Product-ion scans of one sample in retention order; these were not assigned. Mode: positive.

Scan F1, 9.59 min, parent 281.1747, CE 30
-----
58.9374 [90%];
72.1120 [92%];
90.9533 [84%];
122.7656 [84%];
143.3325 [97%];
146.7099 [78%];
162.6891 [100%]
-----

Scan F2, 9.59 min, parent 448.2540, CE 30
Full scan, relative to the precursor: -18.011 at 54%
-----
50.1215 [95%];
70.8910 [91%];
95.8733 [100%];
107.6611 [80%];
166.5502 [88%]
-----

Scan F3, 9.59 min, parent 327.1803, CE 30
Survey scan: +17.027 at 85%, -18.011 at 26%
-----
67.8995 [100%];
68.4197 [88%];
68.5517 [91%];
78.2353 [84%];
103.3989 [90%];
110.1026 [96%];
158.2171 [85%]
-----

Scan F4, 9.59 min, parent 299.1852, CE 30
-----
72.7102 [100%];
123.2201 [89%];
203.2517 [83%]
-----

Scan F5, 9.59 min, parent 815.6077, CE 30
-----
86.0964 [32%];
146.9821 [55%];
184.0735 [100%];
431.7632 [21%];
620.7992 [26%];
633.4836 [55%];
757.4788 [29%]
-----

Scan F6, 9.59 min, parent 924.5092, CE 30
-----
102.0912 [6%];
123.1171 [4%];
184.0731 [100%];
185.0765 [6%];
301.0125 [6%];
302.0101 [12%];
504.3496 [5%];
524.3152 [5%];
731.3044 [4%];
806.5712 [6%]
-----

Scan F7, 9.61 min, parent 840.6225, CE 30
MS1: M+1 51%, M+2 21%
-----
184.0732 [100%];
330.6936 [2%];
782.5627 [3%]
-----

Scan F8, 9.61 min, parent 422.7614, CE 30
-----
65.9798 [76%];
85.5658 [66%];
101.5657 [60%];
143.5652 [85%];
162.3787 [63%];
229.4357 [69%];
341.1792 [100%]
-----

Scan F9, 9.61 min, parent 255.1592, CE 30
-----
121.1015 [100%];
129.1346 [87%];
166.9846 [83%];
176.8756 [90%];
244.1693 [78%]
-----

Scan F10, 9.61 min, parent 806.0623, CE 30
-----
86.0962 [3%];
184.0733 [100%]
-----

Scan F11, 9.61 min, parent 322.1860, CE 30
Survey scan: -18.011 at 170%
-----
55.9102 [76%];
128.5457 [100%];
162.8268 [71%];
318.2053 [81%]
-----

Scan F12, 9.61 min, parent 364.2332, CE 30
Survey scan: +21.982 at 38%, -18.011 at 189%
-----
55.2174 [74%];
95.2564 [86%];
101.0586 [100%];
104.0442 [85%];
110.6296 [88%];
125.7736 [75%];
128.3911 [84%];
142.5770 [78%];
257.4360 [77%]
-----

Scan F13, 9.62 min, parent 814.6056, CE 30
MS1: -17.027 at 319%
-----
181.7826 [17%];
184.0733 [100%];
185.0776 [20%];
267.9082 [16%];
312.3752 [18%];
502.3285 [25%];
553.1476 [20%]
-----

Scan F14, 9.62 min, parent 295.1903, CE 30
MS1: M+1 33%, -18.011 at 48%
-----
99.1171 [75%];
100.8546 [74%];
104.1092 [76%];
123.0812 [100%];
178.1227 [74%]
-----

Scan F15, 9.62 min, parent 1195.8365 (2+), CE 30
-----
167.0242 [15%];
184.0726 [100%];
286.8675 [15%];
615.0261 [15%]
-----

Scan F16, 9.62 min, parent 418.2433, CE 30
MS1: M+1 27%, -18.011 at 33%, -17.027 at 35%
-----
85.9871 [89%];
141.0109 [96%];
262.1306 [80%];
270.3064 [100%]
-----

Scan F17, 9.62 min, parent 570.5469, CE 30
-----
74.0951 [12%];
81.0700 [17%];
83.0855 [13%];
89.0593 [31%];
95.0853 [32%];
109.1009 [20%];
111.1146 [12%];
133.0862 [39%];
223.1059 [13%];
570.5457 [100%]
-----

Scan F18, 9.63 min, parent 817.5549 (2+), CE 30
-----
184.0731 [100%];
601.5200 [23%];
612.5089 [22%];
633.4879 [25%];
634.4888 [93%];
645.4828 [25%];
646.4890 [11%];
758.4793 [51%];
769.4727 [11%];
817.5536 [55%]
-----

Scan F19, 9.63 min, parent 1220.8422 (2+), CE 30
-----
184.0723 [100%];
645.4878 [47%];
769.4669 [24%];
770.4815 [31%];
806.5660 [24%];
828.5428 [42%];
829.5447 [24%];
1125.7737 [25%];
1570.7715 [23%];
2087.5051 [23%]
-----

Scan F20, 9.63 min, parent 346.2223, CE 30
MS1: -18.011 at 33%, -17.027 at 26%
-----
78.0121 [88%];
129.0752 [100%];
135.0021 [74%];
160.1005 [68%];
201.1442 [66%]
-----

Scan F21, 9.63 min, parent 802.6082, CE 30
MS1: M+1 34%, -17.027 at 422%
-----
86.0962 [6%];
93.8845 [3%];
99.1096 [3%];
146.9820 [6%];
184.0730 [100%];
619.4763 [9%];
744.5615 [8%]
-----

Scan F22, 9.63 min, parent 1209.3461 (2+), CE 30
-----
184.0400 [12%];
184.0731 [100%];
473.7188 [10%];
645.4833 [18%]
-----

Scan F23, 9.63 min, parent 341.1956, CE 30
-----
61.6669 [100%];
69.0080 [93%];
81.3773 [87%];
86.1694 [95%];
94.8516 [92%];
144.6079 [83%];
154.6736 [83%];
175.6344 [79%];
248.2561 [92%];
270.7265 [83%]
-----

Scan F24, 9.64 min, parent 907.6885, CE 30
-----
667.1965 [81%];
854.1491 [100%]
-----

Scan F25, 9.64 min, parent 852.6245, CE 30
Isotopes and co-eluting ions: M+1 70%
-----
101.0850 [3%];
108.0899 [4%];
184.0729 [100%];
239.8126 [3%];
758.8572 [3%];
794.5765 [6%]
-----

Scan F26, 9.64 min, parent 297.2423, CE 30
-----
56.4733 [98%];
58.7799 [100%];
87.8994 [85%];
93.1543 [90%];
114.2867 [88%];
228.3012 [94%]
-----

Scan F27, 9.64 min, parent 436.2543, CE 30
-----
60.1436 [72%];
62.5420 [67%];
90.9156 [68%];
130.7147 [71%];
149.0231 [100%];
228.3147 [73%];
276.9155 [67%]
-----

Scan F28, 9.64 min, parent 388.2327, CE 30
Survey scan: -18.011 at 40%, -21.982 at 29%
-----
50.9935 [96%];
51.4848 [84%];
59.0043 [82%];
79.4181 [81%];
86.4807 [100%];
87.6079 [69%];
169.7752 [79%];
194.3953 [84%];
282.5579 [93%]
-----

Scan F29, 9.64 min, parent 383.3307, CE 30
-----
54.5396 [27%];
55.8163 [28%];
73.5233 [27%];
338.8293 [32%];
383.3315 [100%]
-----

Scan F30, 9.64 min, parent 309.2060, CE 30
-----
79.2588 [93%];
82.0993 [100%];
92.3954 [89%];
141.9059 [86%];
146.7075 [82%];
162.6126 [94%];
165.2570 [88%]
-----

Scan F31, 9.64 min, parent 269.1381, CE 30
-----
86.6154 [92%];
96.2047 [74%];
99.6979 [94%];
100.5588 [86%];
109.1007 [83%];
123.0798 [100%]
-----

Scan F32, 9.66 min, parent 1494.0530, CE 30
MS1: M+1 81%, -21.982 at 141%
-----
184.0735 [100%];
217.9687 [11%];
305.2889 [12%];
436.3882 [13%]
-----

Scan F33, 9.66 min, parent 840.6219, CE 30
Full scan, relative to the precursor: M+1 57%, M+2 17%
-----
97.1232 [9%];
155.8484 [9%];
184.0733 [100%];
185.0756 [13%];
237.8405 [10%];
394.2590 [10%];
822.4602 [12%]
-----

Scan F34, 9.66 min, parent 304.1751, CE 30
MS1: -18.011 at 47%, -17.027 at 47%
-----
55.7928 [80%];
65.2133 [83%];
90.1011 [76%];
99.1677 [81%];
106.2811 [86%];
137.7183 [100%]
-----

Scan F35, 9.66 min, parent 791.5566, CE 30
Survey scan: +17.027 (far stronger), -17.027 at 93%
-----
95.0852 [10%];
146.9822 [27%];
181.1861 [9%];
184.0732 [100%];
235.2237 [9%];
337.2742 [13%];
502.3291 [12%];
575.5029 [14%];
623.5013 [19%]
-----

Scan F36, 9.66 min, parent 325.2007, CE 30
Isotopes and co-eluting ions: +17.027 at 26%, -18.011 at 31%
-----
55.9974 [83%];
62.6645 [87%];
77.5436 [100%];
85.8484 [88%];
102.5211 [88%]
-----

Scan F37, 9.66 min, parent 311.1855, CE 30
-----
51.5696 [100%];
52.7193 [89%];
53.0995 [81%]
-----

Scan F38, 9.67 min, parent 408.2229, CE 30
-----
51.4696 [88%];
52.7844 [98%];
98.7946 [100%];
103.8269 [79%];
168.3929 [97%];
177.2665 [88%];
181.8374 [87%];
345.3266 [91%]
-----

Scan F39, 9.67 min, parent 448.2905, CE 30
-----
88.1123 [100%];
96.1978 [78%];
186.5553 [76%];
427.6352 [79%]
-----

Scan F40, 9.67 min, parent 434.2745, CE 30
-----
69.5946 [100%];
87.4271 [75%];
88.3429 [75%];
88.7237 [90%];
179.2702 [82%];
198.9295 [84%];
212.9388 [77%]
-----

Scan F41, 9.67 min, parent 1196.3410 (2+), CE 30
-----
184.0728 [100%];
287.4783 [26%];
699.7203 [23%]
-----

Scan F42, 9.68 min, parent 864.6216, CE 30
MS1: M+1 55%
-----
124.9998 [2%];
146.9101 [2%];
184.0731 [100%];
285.1782 [2%];
440.6600 [2%];
502.3252 [3%];
806.5698 [4%]
-----

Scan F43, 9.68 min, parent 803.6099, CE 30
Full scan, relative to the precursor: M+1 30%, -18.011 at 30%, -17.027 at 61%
-----
86.0963 [32%];
146.9817 [77%];
184.0730 [86%];
185.0772 [11%];
263.2390 [4%];
465.2367 [5%];
487.3994 [3%];
599.5046 [28%];
621.4846 [100%];
745.4685 [34%]
-----

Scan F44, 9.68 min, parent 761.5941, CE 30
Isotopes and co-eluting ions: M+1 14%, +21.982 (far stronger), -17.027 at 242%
-----
124.9996 [29%];
184.0735 [76%];
300.2661 [28%];
539.7883 [36%];
570.5394 [31%];
571.5479 [48%];
572.5533 [100%];
639.0508 [31%]
-----

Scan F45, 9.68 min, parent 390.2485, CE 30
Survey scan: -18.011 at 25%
-----
149.0226 [100%];
167.0332 [18%];
231.8452 [15%];
359.0111 [17%]
-----

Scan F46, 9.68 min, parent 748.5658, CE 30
-----
80.0753 [5%];
86.0961 [4%];
183.8269 [4%];
184.0731 [100%];
185.0764 [39%];
186.0781 [43%];
187.0821 [7%];
320.2993 [5%];
730.9699 [5%]
-----

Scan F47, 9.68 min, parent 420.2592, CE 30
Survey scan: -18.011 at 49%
-----
126.9177 [100%];
325.0006 [97%]
-----

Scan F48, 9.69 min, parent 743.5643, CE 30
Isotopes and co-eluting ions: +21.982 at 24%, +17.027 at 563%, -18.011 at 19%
-----
86.0963 [3%];
184.0733 [100%]
-----

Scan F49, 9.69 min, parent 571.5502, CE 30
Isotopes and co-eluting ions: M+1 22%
-----
69.0699 [9%];
71.0855 [18%];
81.0699 [15%];
85.1008 [15%];
95.0854 [23%];
97.1011 [8%];
109.1008 [17%];
121.1013 [7%];
135.1162 [10%];
571.5500 [100%]
-----

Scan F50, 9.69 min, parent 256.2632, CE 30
-----
59.9033 [13%];
163.0219 [15%];
166.9021 [13%];
250.1137 [14%];
256.2625 [100%]
-----

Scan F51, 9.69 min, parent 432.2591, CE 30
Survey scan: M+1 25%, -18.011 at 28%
-----
79.9956 [92%];
222.1215 [86%];
258.9530 [100%];
295.6974 [94%]
-----

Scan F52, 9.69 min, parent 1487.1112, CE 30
-----
184.0731 [100%];
744.5512 [10%]
-----

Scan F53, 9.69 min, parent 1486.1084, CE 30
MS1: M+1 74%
-----
184.0731 [100%];
185.0777 [3%];
359.3097 [2%];
653.1000 [3%];
744.5557 [6%];
1165.4792 [2%]
-----

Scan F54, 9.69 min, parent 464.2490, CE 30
-----
56.9145 [74%];
61.9167 [83%];
140.0445 [100%];
197.8395 [78%];
253.7379 [77%]
-----

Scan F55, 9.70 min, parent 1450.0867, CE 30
-----
184.0517 [3%];
184.0732 [100%];
184.0947 [2%];
706.5390 [7%];
744.5540 [7%]
-----

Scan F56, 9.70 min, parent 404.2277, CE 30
-----
65.6849 [93%];
68.0304 [92%];
83.8190 [86%];
117.6395 [88%];
184.0061 [78%];
238.4982 [88%];
303.4476 [82%];
346.4120 [100%]
-----

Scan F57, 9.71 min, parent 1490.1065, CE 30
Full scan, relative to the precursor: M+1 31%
-----
184.0517 [4%];
184.0731 [100%];
185.0761 [17%];
186.0777 [7%];
745.5612 [5%];
746.5577 [3%]
-----

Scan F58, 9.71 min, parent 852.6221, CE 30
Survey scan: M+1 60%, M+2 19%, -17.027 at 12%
-----
146.9819 [55%];
184.0731 [91%];
185.0764 [24%];
657.8718 [10%];
671.4998 [100%];
672.5064 [16%];
795.4949 [23%]
-----

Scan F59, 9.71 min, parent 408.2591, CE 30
-----
64.0898 [89%];
67.0331 [89%];
90.9804 [80%];
112.9274 [86%];
148.9614 [84%];
195.7665 [83%];
257.1394 [80%];
282.0419 [82%];
361.0159 [86%];
369.6644 [100%]
-----

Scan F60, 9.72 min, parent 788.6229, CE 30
-----
82.9225 [25%];
124.1412 [27%];
125.8915 [25%];
184.0735 [69%];
504.1859 [24%];
570.5498 [29%];
571.5526 [100%];
583.9738 [25%];
641.2110 [25%];
757.0061 [25%]
-----

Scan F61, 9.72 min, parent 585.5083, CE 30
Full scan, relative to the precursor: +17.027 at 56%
-----
77.2162 [75%];
81.0700 [100%];
113.0595 [88%];
183.8812 [92%]
-----

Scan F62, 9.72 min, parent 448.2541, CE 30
-----
88.1117 [100%];
128.1410 [51%];
184.9039 [61%];
341.1946 [54%]
-----

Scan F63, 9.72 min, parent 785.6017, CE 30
-----
86.0964 [4%];
124.9998 [3%];
184.0732 [100%];
185.0766 [31%];
186.0776 [19%];
187.0815 [2%];
570.5480 [4%]
-----

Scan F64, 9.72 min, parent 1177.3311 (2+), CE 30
-----
168.0465 [16%];
184.0733 [100%];
246.8356 [14%];
350.4688 [15%];
722.8424 [18%];
816.5602 [16%];
1091.0985 [16%];
1360.6112 [19%]
-----

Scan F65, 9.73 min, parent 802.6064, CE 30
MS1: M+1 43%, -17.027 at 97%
-----
86.0966 [2%];
184.0418 [2%];
184.0519 [2%];
184.0731 [100%];
744.5562 [7%]
-----

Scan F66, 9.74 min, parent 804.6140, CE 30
-----
86.0962 [28%];
109.1010 [4%];
146.9816 [100%];
184.0731 [30%];
599.5035 [27%];
600.5056 [4%];
621.4846 [95%];
622.4898 [17%];
745.4771 [34%];
746.4878 [5%]
-----

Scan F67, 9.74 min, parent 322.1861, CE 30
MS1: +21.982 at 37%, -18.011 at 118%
-----
66.2689 [80%];
105.8031 [100%]
-----

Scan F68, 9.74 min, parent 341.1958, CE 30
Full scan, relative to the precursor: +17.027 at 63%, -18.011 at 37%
-----
103.0664 [85%];
114.9740 [100%];
167.8973 [98%];
215.9979 [94%]
-----

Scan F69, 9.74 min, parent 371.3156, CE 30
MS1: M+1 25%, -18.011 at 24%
-----
63.8272 [95%];
77.2162 [74%];
99.1490 [79%];
129.0541 [100%];
166.3614 [84%];
344.9449 [87%]
-----

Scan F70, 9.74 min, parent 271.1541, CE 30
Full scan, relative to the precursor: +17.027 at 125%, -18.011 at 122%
-----
62.5657 [100%]
-----

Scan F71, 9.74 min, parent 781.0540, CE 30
-----
86.0962 [4%];
124.9996 [2%];
184.0731 [100%];
185.0769 [3%];
611.5034 [3%]
-----

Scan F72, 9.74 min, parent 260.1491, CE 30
-----
55.4836 [94%];
86.4925 [97%];
178.5139 [84%];
251.2921 [100%]
-----

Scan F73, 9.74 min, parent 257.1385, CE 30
-----
106.0332 [100%]
-----

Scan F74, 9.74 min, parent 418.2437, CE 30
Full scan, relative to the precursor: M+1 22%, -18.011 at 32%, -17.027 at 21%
-----
58.7764 [67%];
60.1629 [67%];
60.4987 [79%];
74.3777 [73%];
88.6119 [100%];
242.1519 [83%];
381.5231 [78%]
-----

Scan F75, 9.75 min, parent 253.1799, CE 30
-----
63.9575 [81%];
103.5884 [80%];
117.6687 [86%];
147.4793 [100%];
166.6983 [85%];
203.9086 [95%];
211.6759 [86%]
-----

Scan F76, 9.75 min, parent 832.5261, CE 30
-----
184.0733 [100%]
-----

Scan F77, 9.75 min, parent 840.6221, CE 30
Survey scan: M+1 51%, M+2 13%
-----
184.0519 [3%];
184.0732 [100%];
185.0760 [2%];
782.5759 [5%]
-----

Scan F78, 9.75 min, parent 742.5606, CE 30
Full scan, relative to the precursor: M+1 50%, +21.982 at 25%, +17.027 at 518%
-----
99.0092 [8%];
123.1166 [10%];
132.9442 [7%];
184.0728 [40%];
225.2215 [12%];
273.3422 [10%];
477.2659 [8%];
570.5462 [100%];
571.5461 [15%];
573.4919 [25%]
-----

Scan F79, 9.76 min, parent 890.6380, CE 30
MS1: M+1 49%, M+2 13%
-----
179.9558 [4%];
184.0730 [100%];
268.1034 [3%];
832.5845 [4%]
-----

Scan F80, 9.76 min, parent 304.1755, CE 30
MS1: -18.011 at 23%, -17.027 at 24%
-----
152.6775 [100%];
162.2772 [94%]
-----

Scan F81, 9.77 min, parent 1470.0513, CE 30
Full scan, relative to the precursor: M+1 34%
-----
184.0732 [100%];
423.9026 [9%];
872.6754 [8%];
1429.8925 [12%]
-----

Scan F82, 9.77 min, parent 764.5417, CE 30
-----
184.0742 [70%];
191.0968 [20%];
195.0024 [100%];
260.9416 [17%];
623.5057 [69%]
-----

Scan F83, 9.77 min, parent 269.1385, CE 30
-----
68.0334 [85%];
92.0831 [83%];
92.9244 [100%];
101.0606 [84%];
103.9784 [85%]
-----

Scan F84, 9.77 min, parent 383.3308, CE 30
-----
95.0856 [27%];
150.5971 [21%];
383.3304 [100%]
-----

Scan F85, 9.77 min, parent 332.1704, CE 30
-----
71.3349 [100%];
74.8340 [84%];
108.8414 [96%];
169.0863 [96%]
-----

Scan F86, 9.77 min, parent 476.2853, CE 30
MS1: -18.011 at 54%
-----
82.3058 [90%];
86.8355 [83%];
95.7082 [90%];
114.1912 [100%];
124.8994 [82%]
-----

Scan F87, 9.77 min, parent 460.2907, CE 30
-----
85.0596 [75%];
88.1120 [93%];
132.8986 [73%];
159.0658 [100%];
345.6798 [69%];
383.3143 [98%]
-----

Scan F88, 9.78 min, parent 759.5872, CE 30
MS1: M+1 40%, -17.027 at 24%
-----
94.1025 [7%];
171.8759 [7%];
184.0730 [69%];
185.0767 [26%];
186.0779 [9%];
385.2651 [7%];
570.5482 [100%];
571.5474 [10%];
675.7796 [7%]
-----

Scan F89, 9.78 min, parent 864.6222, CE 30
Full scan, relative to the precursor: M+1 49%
-----
184.0731 [100%];
470.2833 [4%];
498.1780 [4%];
773.2670 [5%];
806.5665 [7%]
-----

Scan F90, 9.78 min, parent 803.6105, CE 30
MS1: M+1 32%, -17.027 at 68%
-----
86.0963 [26%];
95.0855 [4%];
121.1012 [5%];
146.9817 [81%];
184.0730 [41%];
185.0767 [4%];
463.2209 [4%];
599.5062 [23%];
621.4850 [100%];
745.4774 [38%]
-----

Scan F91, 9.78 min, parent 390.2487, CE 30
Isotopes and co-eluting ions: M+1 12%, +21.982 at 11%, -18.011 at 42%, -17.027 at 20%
-----
71.0853 [20%];
149.0229 [100%];
298.1622 [14%];
351.0513 [12%]
-----

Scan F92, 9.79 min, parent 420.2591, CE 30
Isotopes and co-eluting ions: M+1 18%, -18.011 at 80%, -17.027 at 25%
-----
88.2422 [88%];
108.1120 [79%];
113.3163 [74%];
254.5295 [83%];
318.1148 [100%];
347.8964 [82%];
364.4773 [87%]
-----

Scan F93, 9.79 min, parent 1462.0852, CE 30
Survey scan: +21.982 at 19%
-----
184.0522 [3%];
184.0731 [100%];
185.0764 [3%];
239.2504 [2%];
250.0319 [2%];
718.5386 [7%];
744.5519 [8%];
1308.9539 [2%];
1373.9244 [3%]
-----

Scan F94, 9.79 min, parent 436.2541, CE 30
-----
56.0117 [60%];
100.8641 [58%];
146.8818 [70%];
149.0232 [100%]
-----

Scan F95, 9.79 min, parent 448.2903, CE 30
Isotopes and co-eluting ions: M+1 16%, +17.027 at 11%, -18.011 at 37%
-----
52.8532 [40%];
80.6742 [43%];
88.1119 [100%];
89.2874 [36%];
93.1971 [41%];
187.5255 [38%]
-----

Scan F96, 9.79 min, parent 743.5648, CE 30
-----
86.0963 [2%];
184.0732 [100%]
-----

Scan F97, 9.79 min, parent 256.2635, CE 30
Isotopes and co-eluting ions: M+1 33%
-----
84.0098 [22%];
111.0439 [24%];
122.1052 [23%];
156.1461 [22%];
256.2625 [100%]
-----

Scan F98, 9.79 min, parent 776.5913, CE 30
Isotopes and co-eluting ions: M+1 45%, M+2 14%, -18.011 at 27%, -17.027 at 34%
-----
174.8307 [6%];
175.8055 [5%];
184.0731 [100%];
207.1561 [7%];
213.9273 [6%];
271.2623 [6%];
557.5291 [6%];
718.5526 [7%]
-----

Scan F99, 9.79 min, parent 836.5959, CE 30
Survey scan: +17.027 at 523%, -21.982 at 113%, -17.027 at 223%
-----
92.0774 [5%];
146.9821 [5%];
184.0730 [100%];
185.0770 [29%];
186.0781 [20%];
273.2720 [4%];
463.2513 [4%];
652.3872 [4%]
-----

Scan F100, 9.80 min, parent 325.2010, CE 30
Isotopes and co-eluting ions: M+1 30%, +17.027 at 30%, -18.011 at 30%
-----
62.5574 [83%];
111.3698 [100%];
128.1885 [87%];
129.9913 [74%];
307.9840 [80%]
-----

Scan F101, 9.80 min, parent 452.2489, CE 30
-----
67.0160 [100%];
83.2599 [92%];
91.7538 [78%];
95.4411 [78%];
114.3411 [84%];
131.3412 [91%];
132.1419 [95%];
153.2448 [75%];
226.3603 [81%];
258.0074 [76%]
-----

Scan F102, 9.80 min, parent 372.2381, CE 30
-----
57.7688 [39%];
70.0416 [45%];
73.2388 [43%];
85.1586 [42%];
86.2038 [40%];
88.1119 [100%];
89.0176 [40%];
89.3783 [43%];
157.4890 [57%]
-----

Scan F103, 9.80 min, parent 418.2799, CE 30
-----
61.3350 [77%];
67.4065 [70%];
77.4970 [78%];
107.3121 [100%];
152.8001 [82%];
212.2176 [86%]
-----

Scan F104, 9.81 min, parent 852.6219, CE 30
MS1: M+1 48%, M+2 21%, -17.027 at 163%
-----
103.1396 [4%];
184.0730 [100%];
309.2495 [4%];
435.0895 [4%];
645.2972 [4%];
675.8244 [5%];
750.1724 [4%];
794.5794 [4%]
-----

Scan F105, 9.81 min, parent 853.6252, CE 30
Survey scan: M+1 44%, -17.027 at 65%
-----
146.9817 [56%];
149.8818 [4%];
184.0731 [50%];
185.0772 [4%];
649.5197 [6%];
671.5016 [100%];
722.4859 [5%];
795.4846 [21%]
-----

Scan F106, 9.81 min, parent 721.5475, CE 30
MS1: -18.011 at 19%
-----
86.0966 [5%];
184.0730 [100%];
185.0768 [45%];
186.0783 [25%];
591.5029 [5%]
-----

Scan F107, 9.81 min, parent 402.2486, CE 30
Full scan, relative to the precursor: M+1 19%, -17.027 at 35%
-----
64.7625 [87%];
79.0118 [87%];
96.2368 [100%]
-----

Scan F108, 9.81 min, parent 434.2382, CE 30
-----
62.2847 [72%];
69.0193 [76%];
80.2702 [72%];
88.1120 [100%];
239.8515 [68%]
-----

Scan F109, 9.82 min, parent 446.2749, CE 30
-----
58.7733 [58%];
68.6833 [58%];
76.2105 [57%];
88.1118 [100%];
100.6591 [53%];
101.2993 [55%];
102.1272 [75%];
148.7338 [64%];
198.0402 [56%];
198.6160 [65%]
-----

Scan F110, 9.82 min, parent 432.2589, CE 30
-----
54.9205 [63%];
88.1119 [100%];
112.9502 [59%];
192.8457 [55%];
384.2097 [67%]
-----

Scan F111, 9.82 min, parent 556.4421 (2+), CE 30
-----
122.4621 [34%];
133.0864 [100%];
143.9902 [34%];
167.7001 [34%];
194.5500 [37%];
394.4469 [35%];
890.1185 [37%];
1022.6418 [32%]
-----

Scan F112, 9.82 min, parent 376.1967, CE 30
-----
88.1117 [100%];
99.0439 [83%];
133.9230 [58%];
362.2709 [57%]
-----

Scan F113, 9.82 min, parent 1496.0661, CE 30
-----
175.6603 [7%];
184.0733 [100%];
185.0777 [7%];
924.3602 [8%]
-----

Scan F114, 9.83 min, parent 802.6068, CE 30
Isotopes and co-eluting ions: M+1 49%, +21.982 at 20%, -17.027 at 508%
-----
100.8656 [7%];
184.0732 [100%];
218.1051 [7%];
220.2811 [8%];
277.8159 [8%]
-----

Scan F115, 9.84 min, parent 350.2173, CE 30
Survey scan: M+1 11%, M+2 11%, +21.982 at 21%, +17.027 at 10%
-----
54.9995 [100%];
81.0601 [70%];
99.1378 [75%];
117.9224 [75%];
138.1519 [72%];
217.9570 [72%];
260.0316 [85%];
278.2897 [72%];
291.2309 [75%];
344.2538 [82%]
-----

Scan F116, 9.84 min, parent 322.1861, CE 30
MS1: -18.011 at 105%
-----
56.9465 [100%]
-----

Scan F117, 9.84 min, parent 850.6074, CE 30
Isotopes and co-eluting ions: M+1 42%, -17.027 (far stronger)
-----
109.1019 [8%];
123.0808 [8%];
170.0579 [25%];
184.0745 [12%];
201.1661 [11%];
256.0470 [9%];
262.3297 [9%];
339.2907 [33%];
623.5048 [100%];
624.5119 [10%]
-----

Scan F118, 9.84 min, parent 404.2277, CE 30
-----
53.8827 [39%];
54.7902 [41%];
59.5724 [39%];
70.8455 [48%];
88.1123 [100%];
197.5468 [43%];
270.3692 [42%];
374.2284 [41%]
-----

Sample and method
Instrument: Thermo Orbitrap ID-X Tribrid
Sample: run type: pooled QC; method: positive mode lipidomics, C18; chromatography: Reversed phase; Thermo Accucore Vanquish C18+ UHPLC (100 x 2.1mm, 1.5um); material: Worms
Data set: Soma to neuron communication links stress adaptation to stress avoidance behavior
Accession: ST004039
